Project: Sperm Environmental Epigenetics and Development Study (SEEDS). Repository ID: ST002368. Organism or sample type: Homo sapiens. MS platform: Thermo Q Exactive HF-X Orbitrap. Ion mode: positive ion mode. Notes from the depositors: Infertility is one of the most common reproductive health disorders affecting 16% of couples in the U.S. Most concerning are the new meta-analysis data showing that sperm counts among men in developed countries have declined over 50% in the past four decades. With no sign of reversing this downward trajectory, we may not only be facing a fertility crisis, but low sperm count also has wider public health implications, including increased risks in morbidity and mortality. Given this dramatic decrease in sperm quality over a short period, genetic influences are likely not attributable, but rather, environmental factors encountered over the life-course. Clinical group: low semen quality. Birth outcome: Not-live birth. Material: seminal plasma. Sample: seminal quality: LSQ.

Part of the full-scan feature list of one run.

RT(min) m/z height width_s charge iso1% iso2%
13.87 174.9757 1.2e6 362 - - -
13.87 199.1694 8.5e5 8 - - -
13.87 164.9905 5.3e5 61 - - -
13.90 134.9966 5.8e6 14 - - -
13.90 233.0697 1.5e6 262 - - -
13.90 219.1381 1.4e6 6 - - -
13.90 140.9526 4.1e5 355 - - -
13.92 99.0805 1.6e7 334 - - -
13.92 181.0385 1.1e7 122 1 4 -
13.92 129.0304 9.4e6 9 - - -
13.92 177.0072 6.0e6 394 1 5 -
13.92 201.0435 5.1e6 309 - - -
13.92 103.0068 4.0e6 338 - - -
13.92 135.0330 3.7e6 232 - - -
13.92 165.0609 2.4e6 319 - - -
13.92 255.0208 7.7e5 135 - - -
13.92 209.0334 6.0e5 252 - - -
13.92 249.0258 4.6e5 157 - - -
13.92 140.9805 4.3e5 177 - - -
13.92 248.9374 3.4e5 158 - - -
13.95 219.1745 7.6e6 5 - - -
13.95 138.9835 1.3e6 147 - - -
13.95 335.2195 1.2e6 6 - - -
13.95 293.1269 1.1e6 8 - - -
13.95 159.0207 8.6e5 6 - - -
13.95 215.0833 8.3e5 6 - - -
13.95 344.3159 7.8e5 6 - - -
13.95 216.9996 5.3e5 218 - - -
13.95 167.0586 4.5e5 225 - - -
13.95 756.8697 4.1e5 36 - - -
13.95 333.2035 3.8e5 16 - - -
14.00 301.1410 3.1e6 5 - - -
14.00 357.2038 1.9e6 6 - - -
14.03 281.1723 1.1e6 9 - - -
14.06 122.9750 1.1e7 167 - - -
14.06 129.0304 9.4e6 8 - - -
14.06 73.0649 8.3e6 105 - - -
14.06 191.0857 4.9e6 5 - - -
14.06 277.1199 1.9e6 5 - - -
14.06 116.9841 1.5e6 22 - - -
14.06 269.9853 4.3e5 169 - - -
14.08 191.9827 7.4e5 329 - - -
14.08 222.9946 6.3e5 128 - - -
14.08 161.0242 6.1e5 195 - - -
14.08 241.9904 4.6e5 173 - - -
14.08 216.0190 4.4e5 203 - - -
14.11 163.9876 1.6e7 111 - - -
14.11 99.0805 1.6e7 116 - - -
14.11 131.9615 3.5e6 366 - - -
14.11 217.0159 1.4e6 219 - - -
14.11 185.9742 1.3e6 192 - - -
14.11 176.9745 8.9e5 368 - - -
14.11 256.0060 6.4e5 187 - - -
14.11 161.0296 4.5e5 210 - - -
14.13 132.9584 1.1e7 11 1 2 -
14.13 183.0271 7.0e5 338 - - -
14.13 284.3313 5.9e5 11 - - -
14.13 141.0908 3.8e5 35 - - -
14.13 135.9929 3.8e5 289 - - -
14.16 337.2349 4.1e6 5 - - -
14.16 221.1538 1.2e6 6 - - -
14.16 139.0765 6.8e5 16 - - -
14.16 279.2322 6.4e5 13 - - -
14.16 297.2426 5.3e5 9 - - -
14.16 226.9620 3.7e5 154 - - -
14.19 365.1362 7.1e6 6 - - -
14.19 243.1357 4.5e6 6 - - -
14.19 161.0963 3.0e6 6 - - -
14.19 163.0755 2.8e6 6 - - -
14.19 289.1775 2.0e6 5 - - -
14.19 249.1853 1.3e6 5 - - -
14.19 195.1019 1.0e6 10 - - -
14.21 357.2036 1.0e7 5 - - -
14.21 255.1931 5.4e6 10 - - -
14.21 335.2215 2.6e6 6 - - -
14.21 171.0096 8.1e5 144 - - -
14.21 367.2456 7.8e5 16 - - -
14.21 149.0159 7.0e5 50 - - -
14.21 207.1745 5.2e5 13 - - -
14.21 116.9884 3.7e5 24 - - -
14.27 339.2506 1.1e7 8 - - -
14.27 301.1771 5.6e5 9 - - -
14.27 288.0323 3.9e5 145 - - -
14.29 129.0304 9.9e6 19 - - -
14.29 331.1880 6.5e5 8 - - -
14.29 247.0589 4.5e5 207 - - -
14.32 313.1435 1.4e7 5 - - -
14.32 166.9803 4.1e5 27 - - -
14.32 151.0453 4.0e5 192 - - -
14.35 342.3367 1.2e7 6 1 21 -
14.35 291.1929 1.7e6 8 - - -
14.35 283.2632 1.2e6 6 - - -
14.40 150.0269 4.8e6 6 - - -
14.40 205.0860 2.8e6 6 - - -
14.40 121.0286 1.8e6 8 - - -
14.40 281.1722 1.2e6 8 - - -
14.40 195.0649 1.1e6 11 - - -
14.42 152.9605 3.5e5 192 - - -
14.45 356.3523 1.0e6 8 - - -
14.45 351.0907 4.8e5 52 - - -
